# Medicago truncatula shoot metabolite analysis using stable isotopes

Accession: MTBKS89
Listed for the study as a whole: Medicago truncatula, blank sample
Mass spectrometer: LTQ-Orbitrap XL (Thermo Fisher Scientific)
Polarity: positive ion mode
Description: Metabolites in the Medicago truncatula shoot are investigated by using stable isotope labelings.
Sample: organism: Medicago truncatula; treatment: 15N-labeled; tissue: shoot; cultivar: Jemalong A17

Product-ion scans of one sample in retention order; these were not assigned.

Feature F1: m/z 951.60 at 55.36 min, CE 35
[405.24,2], [511.43,3], [519.47,6], [673.49,40], [674.48,14], [681.48,100], [682.42,34], [789.61,9], [790.65,4]

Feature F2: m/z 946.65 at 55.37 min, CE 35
[650.84,35], [651.73,39], [652.57,62], [653.43,49], [654.56,100], [757.72,29], [788.53,31], [794.22,29], [847.51,38], [862.55,73], [886.19,32], [928.95,53], [929.74,88], [931.11,55]

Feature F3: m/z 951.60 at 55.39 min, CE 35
[405.22,3], [511.48,3], [519.41,6], [671.49,5], [672.73,4], [673.50,36], [674.49,11], [681.45,100], [682.43,30], [683.50,3], [789.62,7], [790.67,4]

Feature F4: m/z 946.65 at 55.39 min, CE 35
[327.45,29], [591.51,33], [593.58,22], [605.14,100], [651.58,60], [653.40,69], [654.56,50], [690.93,24], [771.73,22], [828.05,26], [885.57,46], [913.66,24], [927.75,51], [928.80,29]

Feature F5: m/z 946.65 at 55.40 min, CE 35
[591.68,40], [593.51,28], [606.43,29], [650.36,30], [651.85,59], [652.65,31], [653.71,92], [654.50,50], [655.45,35], [727.74,32], [887.17,39], [887.80,31], [928.63,42], [929.54,100]

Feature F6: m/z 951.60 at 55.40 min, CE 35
[405.37,3], [511.54,3], [519.43,7], [673.45,39], [674.51,14], [681.44,100], [682.40,35], [789.64,8], [790.72,4]

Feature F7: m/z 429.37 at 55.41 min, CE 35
[137.10,5], [149.07,6], [163.20,17], [165.09,100], [175.16,6], [177.16,8], [189.24,5], [191.06,11], [201.17,4], [205.26,24], [219.15,8], [341.06,12], [401.53,13], [411.43,28]

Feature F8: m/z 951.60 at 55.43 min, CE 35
[511.44,3], [519.40,7], [671.45,2], [672.65,5], [673.50,35], [681.42,100], [682.45,6], [789.53,9]

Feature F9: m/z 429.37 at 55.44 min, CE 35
[137.14,5], [149.18,5], [163.16,15], [165.08,100], [175.13,7], [177.17,6], [189.08,4], [191.14,6], [205.15,18], [219.24,7], [303.16,4], [341.05,9], [401.33,14], [411.42,22]

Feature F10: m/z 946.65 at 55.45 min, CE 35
[332.47,15], [437.37,30], [589.55,24], [592.53,20], [651.38,100], [652.67,22], [653.63,33], [654.77,43], [862.74,26], [887.18,33], [887.99,20], [923.69,21], [928.62,27], [929.75,91]

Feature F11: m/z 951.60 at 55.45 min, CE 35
[405.26,3], [511.49,3], [519.40,5], [520.42,3], [673.53,41], [674.53,16], [681.44,100], [682.43,35], [789.63,8], [790.67,4]

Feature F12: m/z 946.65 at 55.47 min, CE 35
[587.52,26], [592.67,28], [605.39,90], [650.47,66], [651.59,60], [652.49,96], [653.59,33], [675.63,25], [689.55,31], [829.77,39], [844.26,44], [927.73,45], [928.54,100], [929.26,29]

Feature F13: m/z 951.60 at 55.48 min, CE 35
[405.16,2], [511.38,3], [519.39,7], [671.46,2], [672.65,5], [673.50,36], [674.56,3], [681.48,100], [682.48,9], [789.66,9]

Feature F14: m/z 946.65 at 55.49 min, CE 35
[591.04,27], [591.76,25], [593.33,37], [650.85,26], [651.60,33], [652.68,72], [653.45,75], [654.48,31], [663.59,20], [774.42,20], [887.57,20], [911.98,22], [928.85,72], [929.77,100]

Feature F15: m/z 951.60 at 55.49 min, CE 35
[405.27,2], [511.40,2], [519.45,6], [520.37,2], [673.49,39], [674.48,15], [681.46,100], [682.40,37], [789.58,7], [790.73,3]

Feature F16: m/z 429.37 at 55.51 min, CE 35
[137.16,5], [149.07,5], [163.16,15], [165.07,100], [166.13,9], [175.12,5], [177.16,6], [191.13,9], [201.15,4], [205.13,18], [219.26,7], [317.29,4], [401.43,11], [411.43,13]

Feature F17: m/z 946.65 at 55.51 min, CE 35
[587.58,41], [605.30,61], [649.40,34], [650.42,27], [651.59,46], [653.44,39], [654.45,33], [661.98,36], [667.46,28], [800.03,33], [886.19,100], [900.27,26], [927.73,77], [928.89,83]

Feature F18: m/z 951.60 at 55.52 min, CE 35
[511.44,3], [519.35,6], [671.41,2], [672.40,6], [673.50,38], [674.56,2], [681.41,100], [682.39,12], [789.63,7]

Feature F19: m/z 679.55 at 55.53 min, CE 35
[367.41,18], [423.29,32], [465.21,22], [505.55,19], [549.31,23], [567.11,20], [605.35,36], [607.48,21], [619.42,23], [623.38,38], [633.38,23], [647.24,24], [661.35,100], [662.25,38]

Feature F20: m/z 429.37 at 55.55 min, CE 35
[137.09,5], [149.07,5], [163.21,14], [165.03,100], [166.08,8], [175.11,5], [177.15,4], [191.18,7], [201.18,4], [205.12,21], [219.11,6], [401.46,9], [411.33,14], [412.42,3]

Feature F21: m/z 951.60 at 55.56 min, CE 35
[511.52,3], [519.40,7], [671.53,3], [672.57,7], [673.50,39], [681.41,100], [682.41,13], [789.63,9]

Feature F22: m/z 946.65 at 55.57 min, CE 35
[591.51,18], [593.24,26], [605.34,33], [647.72,20], [651.35,45], [652.58,29], [653.50,33], [667.66,26], [689.16,31], [845.61,20], [885.78,27], [899.72,20], [927.51,38], [928.63,100]

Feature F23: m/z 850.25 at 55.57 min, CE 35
[281.26,54], [341.16,40], [355.22,100], [371.09,55], [429.25,45], [445.00,24], [502.90,33], [539.62,22], [545.64,26], [781.59,28], [803.56,21], [814.05,48], [814.68,94], [831.51,71]

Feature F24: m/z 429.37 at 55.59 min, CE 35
[137.02,5], [149.19,5], [163.10,15], [165.11,100], [166.19,10], [175.16,5], [177.17,5], [191.12,6], [201.21,5], [205.22,19], [219.15,5], [401.39,12], [411.44,14], [412.45,4]

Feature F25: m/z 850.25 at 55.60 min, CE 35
[281.22,35], [355.06,100], [371.05,20], [518.77,16], [589.49,21], [680.75,18], [685.45,20], [686.60,18], [706.59,17], [765.48,15], [781.20,15], [813.91,26], [814.64,69], [831.56,42]

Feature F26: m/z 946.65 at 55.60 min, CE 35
[361.32,14], [590.40,23], [593.15,27], [593.83,14], [604.81,40], [651.48,73], [652.37,52], [653.35,19], [654.57,100], [857.55,18], [871.54,15], [926.89,16], [927.80,23], [928.82,69]

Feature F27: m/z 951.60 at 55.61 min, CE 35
[405.25,2], [511.38,2], [519.42,7], [655.44,2], [671.64,6], [672.70,11], [673.46,39], [674.43,3], [681.41,100], [682.37,14], [683.47,3], [789.73,11]

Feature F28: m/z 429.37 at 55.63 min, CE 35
[137.16,5], [149.08,4], [163.16,15], [165.09,100], [166.19,9], [175.17,7], [177.21,6], [191.16,9], [201.12,4], [205.20,16], [219.19,8], [401.43,12], [411.43,14], [412.41,4]

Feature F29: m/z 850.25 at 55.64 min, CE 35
[267.08,48], [281.18,38], [355.15,100], [371.05,25], [502.62,21], [518.87,25], [685.07,21], [685.93,21], [691.62,21], [789.72,27], [805.58,21], [814.02,50], [814.87,66], [831.61,50]

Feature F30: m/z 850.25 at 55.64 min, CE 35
[267.20,34], [355.13,100], [356.16,50], [372.03,33], [428.95,67], [445.01,38], [503.15,35], [637.41,64], [765.46,49], [805.64,40], [815.11,33], [815.74,91], [832.35,90], [833.66,60]

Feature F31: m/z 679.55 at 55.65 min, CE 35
[399.30,13], [413.30,12], [475.55,13], [479.42,16], [507.55,15], [521.39,12], [605.49,20], [623.50,29], [633.71,12], [635.60,13], [643.21,16], [644.75,13], [660.46,14], [661.57,100]

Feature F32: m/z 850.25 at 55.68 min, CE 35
[281.14,32], [355.07,85], [370.99,18], [429.04,28], [445.01,26], [503.04,14], [582.48,15], [651.68,12], [685.47,23], [686.64,15], [761.46,18], [789.32,13], [814.69,100], [831.65,28]

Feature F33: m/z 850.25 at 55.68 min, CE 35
[281.17,34], [282.12,28], [355.18,100], [428.45,27], [446.09,47], [637.34,68], [685.84,30], [687.60,35], [791.64,36], [793.57,41], [815.35,78], [816.16,36], [832.64,94], [833.60,67]

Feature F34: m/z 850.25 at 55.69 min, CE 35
[281.17,29], [355.12,85], [356.16,34], [445.07,41], [446.90,26], [505.18,18], [652.65,22], [687.59,60], [767.51,44], [805.54,31], [816.24,100], [816.97,37], [833.64,76], [834.74,39]

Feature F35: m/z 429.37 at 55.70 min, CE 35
[137.02,5], [149.18,5], [163.11,16], [165.06,100], [166.18,9], [175.15,5], [177.13,5], [191.16,7], [201.13,4], [205.16,17], [219.24,6], [401.42,11], [411.46,12], [412.55,4]

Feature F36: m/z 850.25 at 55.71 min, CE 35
[281.09,36], [355.17,85], [370.89,35], [428.99,45], [445.04,48], [503.13,21], [685.59,24], [691.36,20], [763.42,23], [814.19,100], [814.96,75], [831.62,61], [832.67,37], [833.58,21]

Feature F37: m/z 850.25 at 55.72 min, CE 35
[281.26,18], [355.10,34], [356.07,45], [444.92,13], [446.01,17], [503.06,17], [637.40,36], [687.69,23], [689.45,13], [793.46,17], [805.59,24], [815.58,100], [833.07,23], [833.75,19]

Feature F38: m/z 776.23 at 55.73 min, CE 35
[281.09,18], [355.14,17], [429.04,25], [444.99,16], [495.38,62], [503.16,17], [521.48,72], [522.59,16], [613.65,100], [614.68,20], [715.64,14], [740.61,68], [757.62,23], [758.75,14]

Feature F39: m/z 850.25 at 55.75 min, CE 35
[281.14,16], [341.02,12], [355.24,56], [370.93,21], [429.04,16], [445.09,22], [503.02,23], [571.27,9], [637.36,9], [685.30,30], [764.39,14], [814.50,100], [831.46,29], [832.64,9]

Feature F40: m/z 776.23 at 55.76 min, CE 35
[281.22,18], [429.06,11], [445.03,9], [495.47,73], [496.62,19], [502.73,22], [521.38,83], [613.51,100], [614.58,17], [715.91,12], [739.59,20], [740.67,59], [757.60,28], [758.80,10]

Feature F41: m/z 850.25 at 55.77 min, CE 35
[355.12,100], [356.14,39], [446.00,23], [489.51,36], [503.27,31], [519.34,24], [577.03,41], [687.68,62], [765.50,43], [776.32,30], [813.99,38], [814.98,25], [815.63,56], [833.64,48]

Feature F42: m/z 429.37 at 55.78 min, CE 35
[137.10,4], [149.13,5], [163.14,16], [165.13,100], [166.19,7], [175.18,6], [177.11,5], [191.19,7], [201.20,5], [205.11,19], [219.21,7], [341.16,3], [401.38,10], [411.31,11]

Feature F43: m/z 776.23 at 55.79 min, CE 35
[281.29,30], [371.06,19], [445.23,14], [495.50,100], [496.45,22], [502.99,27], [521.46,91], [522.46,24], [613.57,74], [614.66,21], [740.36,64], [741.04,28], [757.45,30], [758.63,16]

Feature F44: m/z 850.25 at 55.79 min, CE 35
[267.22,22], [281.19,24], [325.26,10], [355.20,73], [371.02,23], [444.84,19], [503.07,32], [607.12,13], [719.48,12], [802.73,10], [814.06,31], [814.84,100], [831.14,21], [832.46,25]

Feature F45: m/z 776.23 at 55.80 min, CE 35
[281.19,62], [429.04,38], [430.12,31], [446.09,28], [495.44,55], [496.48,73], [503.39,29], [521.54,34], [522.49,61], [614.69,48], [740.86,38], [741.64,100], [758.61,37], [759.61,36]

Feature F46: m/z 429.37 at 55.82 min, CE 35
[149.09,4], [163.16,14], [165.07,100], [166.14,10], [175.20,6], [177.15,5], [187.13,4], [191.14,7], [201.08,4], [205.22,16], [219.23,6], [401.41,10], [411.40,10], [412.44,3]

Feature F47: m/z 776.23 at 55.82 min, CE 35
[281.09,29], [371.01,23], [428.98,24], [444.97,27], [495.50,90], [502.90,47], [519.06,19], [521.44,100], [613.59,77], [614.72,29], [717.86,22], [740.77,68], [757.66,51], [758.66,20]

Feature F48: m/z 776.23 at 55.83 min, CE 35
[281.10,35], [430.11,40], [446.00,29], [495.57,42], [496.57,84], [503.10,30], [504.02,57], [521.36,35], [522.55,100], [614.61,66], [740.85,50], [741.91,85], [758.51,67], [759.59,43]

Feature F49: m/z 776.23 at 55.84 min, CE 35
[267.23,24], [281.27,42], [447.18,25], [503.49,26], [520.86,32], [522.37,33], [603.55,51], [647.23,25], [717.57,43], [718.30,26], [719.55,39], [742.14,62], [742.78,100], [759.52,76]

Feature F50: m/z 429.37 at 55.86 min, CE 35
[137.12,5], [149.14,5], [163.17,15], [164.27,4], [165.09,100], [166.22,8], [175.17,6], [177.21,5], [191.18,8], [205.13,18], [219.17,9], [233.33,4], [401.45,9], [411.37,14]

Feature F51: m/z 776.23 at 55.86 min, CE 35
[281.27,15], [355.14,18], [370.98,19], [429.01,19], [445.06,15], [495.44,100], [496.48,18], [502.89,15], [521.49,69], [522.47,24], [613.63,66], [739.98,35], [740.62,67], [757.74,36]

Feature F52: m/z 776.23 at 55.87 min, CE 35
[281.17,57], [371.05,31], [372.18,28], [495.54,30], [496.54,43], [502.98,50], [504.12,49], [521.54,38], [522.51,60], [688.52,26], [741.11,71], [741.74,100], [758.50,54], [759.60,29]

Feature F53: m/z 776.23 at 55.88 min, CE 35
[282.53,20], [372.94,29], [429.05,15], [447.15,16], [465.47,16], [496.41,20], [504.52,19], [505.14,26], [521.43,15], [648.86,15], [717.78,15], [719.50,45], [733.70,21], [742.54,100]

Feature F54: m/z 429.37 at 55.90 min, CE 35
[137.05,5], [149.21,4], [163.13,16], [165.08,100], [166.13,9], [175.11,6], [177.15,5], [191.19,7], [201.23,5], [205.26,19], [219.18,7], [341.04,6], [401.44,10], [411.34,15]

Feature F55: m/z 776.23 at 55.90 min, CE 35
[281.21,48], [355.07,22], [370.97,22], [428.98,35], [495.43,100], [496.44,33], [503.13,26], [521.48,94], [522.37,38], [613.65,56], [739.89,32], [740.65,68], [757.67,37], [758.63,21]

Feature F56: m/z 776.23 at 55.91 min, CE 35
[281.16,31], [429.12,31], [430.10,44], [492.52,26], [495.38,43], [496.44,38], [503.03,52], [503.95,46], [521.48,48], [614.64,29], [731.80,24], [740.97,34], [741.68,100], [758.68,34]

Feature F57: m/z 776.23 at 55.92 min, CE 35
[281.23,59], [283.25,32], [431.12,70], [495.50,42], [497.34,39], [504.27,45], [505.20,76], [559.56,33], [717.62,58], [719.74,32], [742.00,83], [742.72,100], [759.69,77], [760.59,51]

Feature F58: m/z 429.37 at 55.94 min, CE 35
[137.16,5], [149.11,6], [163.21,14], [165.10,100], [166.19,8], [175.19,7], [177.14,5], [191.14,7], [205.13,18], [219.30,7], [341.03,6], [401.44,11], [411.42,14], [412.43,4]

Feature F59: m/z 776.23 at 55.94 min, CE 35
[281.23,34], [428.99,30], [444.97,16], [495.33,87], [496.40,31], [503.00,25], [521.47,100], [522.52,28], [613.73,23], [715.83,24], [739.93,19], [740.70,75], [757.60,33], [758.55,28]

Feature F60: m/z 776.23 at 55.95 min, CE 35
[281.30,43], [341.21,26], [429.05,34], [429.92,41], [495.43,73], [496.54,44], [503.51,52], [519.35,31], [521.42,43], [522.38,54], [614.67,56], [741.39,100], [758.56,44], [759.61,35]

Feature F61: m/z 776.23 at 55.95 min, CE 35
[281.14,33], [430.51,18], [431.43,23], [446.17,16], [502.96,27], [505.04,38], [521.30,30], [523.45,17], [703.66,20], [717.40,24], [719.41,22], [742.60,100], [759.40,50], [760.59,23]

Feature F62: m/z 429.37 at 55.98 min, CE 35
[137.14,4], [149.16,4], [163.19,17], [165.08,100], [166.19,7], [175.16,4], [177.18,5], [191.23,6], [201.14,4], [205.14,19], [219.26,8], [341.09,6], [401.47,10], [411.44,14]

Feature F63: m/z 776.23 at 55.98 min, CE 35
[281.16,26], [429.01,27], [495.35,83], [496.43,24], [502.90,38], [519.54,20], [521.38,100], [522.47,46], [613.66,43], [715.67,34], [740.24,35], [740.89,63], [757.42,44], [758.52,35]

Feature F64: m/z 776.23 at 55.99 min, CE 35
[281.18,51], [371.96,32], [429.22,21], [446.15,24], [495.30,35], [496.46,38], [502.90,35], [503.94,51], [521.39,40], [522.51,37], [703.63,20], [741.10,26], [741.76,75], [758.68,100]

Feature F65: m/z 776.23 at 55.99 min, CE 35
[355.20,33], [431.19,37], [502.92,41], [504.95,72], [610.46,34], [689.57,34], [703.76,31], [717.61,66], [718.69,32], [719.52,78], [742.08,85], [742.74,63], [759.55,100], [760.74,58]

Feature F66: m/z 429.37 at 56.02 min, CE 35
[149.15,5], [163.12,15], [165.06,100], [166.11,9], [175.20,6], [177.09,5], [191.15,7], [201.19,4], [205.17,17], [219.15,7], [341.13,7], [401.40,12], [411.36,14], [412.40,6]

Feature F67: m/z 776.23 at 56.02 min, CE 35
[281.14,30], [429.05,22], [495.33,93], [496.32,19], [503.09,30], [521.34,100], [522.37,36], [603.68,19], [613.59,51], [673.46,27], [715.66,32], [740.48,62], [757.61,32], [758.71,25]

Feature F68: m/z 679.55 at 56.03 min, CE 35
[349.29,20], [413.28,19], [423.31,28], [491.67,39], [567.21,39], [577.44,23], [619.42,27], [623.27,26], [633.62,35], [634.46,17], [645.31,19], [660.84,28], [661.57,100], [662.47,23]

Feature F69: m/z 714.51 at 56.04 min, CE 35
[307.40,5], [459.49,5], [473.00,6], [598.99,6], [599.68,46], [627.83,4], [629.22,4], [654.44,4], [655.61,7], [656.94,5], [679.20,4], [695.53,13], [697.23,100], [698.39,7]

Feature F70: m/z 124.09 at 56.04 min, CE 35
[82.99,100], [107.09,23], [124.00,9]

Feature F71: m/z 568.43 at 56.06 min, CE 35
[197.07,10], [265.16,10], [337.54,11], [338.33,50], [345.42,9], [429.36,9], [430.41,11], [475.69,16], [476.37,100], [477.39,11], [548.97,14], [549.62,22], [550.59,21], [551.61,18]

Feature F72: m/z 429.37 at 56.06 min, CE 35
[137.04,5], [149.15,5], [163.17,16], [165.12,100], [175.21,7], [177.23,7], [191.20,8], [205.14,20], [219.19,10], [233.30,4], [317.34,6], [341.20,11], [401.45,12], [411.39,19]

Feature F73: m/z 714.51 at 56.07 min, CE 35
[284.51,6], [389.18,7], [411.29,5], [472.33,9], [473.11,5], [599.51,59], [640.37,5], [655.30,4], [656.05,6], [678.59,6], [695.56,12], [696.70,41], [697.39,100], [698.48,12]

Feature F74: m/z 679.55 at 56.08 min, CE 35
[401.32,15], [423.23,12], [491.34,22], [505.56,26], [507.47,14], [549.45,11], [563.29,11], [567.29,21], [575.23,11], [619.39,26], [623.35,26], [633.41,31], [661.36,100], [662.34,17]

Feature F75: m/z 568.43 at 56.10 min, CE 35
[197.25,7], [209.27,8], [265.27,9], [309.37,10], [337.58,8], [338.31,45], [339.34,12], [345.33,7], [429.45,7], [476.23,100], [477.31,18], [549.48,24], [550.53,20], [551.39,9]

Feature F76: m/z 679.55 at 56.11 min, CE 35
[269.35,8], [367.43,10], [433.51,9], [505.71,11], [507.41,8], [567.37,12], [605.28,12], [619.55,20], [621.39,15], [623.17,20], [633.61,10], [634.78,11], [661.44,100], [662.51,10]

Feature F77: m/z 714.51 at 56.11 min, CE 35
[437.29,4], [447.36,3], [546.26,3], [599.41,43], [625.93,5], [653.76,4], [655.08,4], [655.81,6], [656.50,3], [669.38,6], [695.69,10], [696.59,23], [697.40,100], [698.81,5]

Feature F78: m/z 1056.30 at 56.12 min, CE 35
[327.14,16], [341.15,27], [342.04,13], [342.90,20], [355.16,100], [356.20,66], [357.28,33], [429.17,46], [430.31,35], [431.07,26], [502.96,47], [504.11,34], [505.01,23], [1037.91,19]

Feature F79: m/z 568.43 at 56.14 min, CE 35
[209.05,12], [223.34,10], [265.29,10], [283.41,10], [337.61,11], [338.31,55], [339.31,9], [429.53,12], [430.42,12], [475.61,16], [476.32,100], [477.29,13], [549.47,29], [550.42,19]

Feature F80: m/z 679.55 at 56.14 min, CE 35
[309.22,12], [387.37,9], [423.12,21], [505.47,14], [507.53,12], [579.67,10], [605.52,17], [619.39,26], [623.39,15], [633.55,13], [634.29,9], [644.73,9], [661.29,100], [662.27,21]

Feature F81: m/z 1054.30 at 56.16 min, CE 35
[326.99,34], [340.67,18], [341.31,33], [342.15,20], [355.15,100], [356.18,53], [357.11,35], [428.93,56], [430.25,29], [431.17,45], [502.91,34], [504.08,30], [505.01,39], [1038.50,32]

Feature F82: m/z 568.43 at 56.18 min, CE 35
[197.23,8], [211.25,8], [221.27,8], [309.45,8], [338.31,64], [339.36,9], [429.40,10], [430.45,14], [475.71,27], [476.35,100], [477.36,10], [549.46,30], [550.43,26], [551.31,9]

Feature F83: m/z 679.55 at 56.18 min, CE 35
[365.20,6], [393.18,6], [423.39,15], [489.24,11], [563.54,9], [565.40,12], [567.41,7], [591.17,10], [605.61,18], [619.76,8], [633.70,13], [635.73,7], [647.54,8], [661.47,100]

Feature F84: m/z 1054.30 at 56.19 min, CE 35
[325.13,37], [328.01,9], [341.21,32], [342.20,13], [355.10,100], [356.11,52], [415.24,10], [429.05,67], [430.08,31], [502.83,29], [503.99,31], [776.54,12], [1036.56,13], [1037.81,21]

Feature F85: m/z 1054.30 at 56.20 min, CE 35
[327.12,14], [341.17,60], [355.14,100], [356.23,48], [357.28,34], [429.11,65], [430.23,28], [431.19,27], [502.95,54], [503.92,35], [505.08,23], [1021.00,13], [1037.87,28], [1038.63,19]

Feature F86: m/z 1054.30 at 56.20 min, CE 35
[325.10,11], [326.97,13], [341.11,28], [355.05,100], [358.54,10], [428.88,81], [503.12,44], [595.37,9], [614.44,10], [710.12,7], [741.18,4], [1035.68,8], [1036.51,17], [1053.94,10]

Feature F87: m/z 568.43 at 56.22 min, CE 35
[197.18,6], [209.19,9], [223.18,6], [237.29,6], [283.34,6], [338.20,54], [429.55,6], [430.41,10], [476.26,100], [477.29,9], [531.26,6], [549.36,25], [550.47,13], [551.35,7]

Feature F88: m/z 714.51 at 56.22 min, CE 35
[459.12,3], [459.97,2], [542.45,3], [597.56,3], [599.51,50], [629.56,2], [651.88,3], [656.65,2], [670.57,3], [678.71,5], [695.52,16], [696.36,15], [697.31,100], [698.68,7]

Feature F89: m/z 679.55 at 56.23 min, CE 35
[423.44,26], [435.45,11], [465.41,9], [473.45,11], [491.50,18], [507.44,11], [581.58,15], [591.50,23], [605.54,17], [619.45,15], [623.50,26], [633.34,35], [660.76,34], [661.63,100]

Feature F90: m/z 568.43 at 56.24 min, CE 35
[187.10,8], [209.34,7], [211.18,6], [281.27,6], [324.41,7], [338.24,36], [339.24,42], [341.44,6], [430.49,7], [431.34,12], [476.42,32], [477.43,100], [509.46,7], [551.50,19]

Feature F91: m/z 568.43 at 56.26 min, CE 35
[197.18,10], [265.24,6], [277.28,6], [338.19,67], [339.25,8], [427.35,7], [429.47,8], [430.38,12], [458.39,7], [475.73,21], [476.35,100], [477.35,12], [549.42,24], [550.52,20]
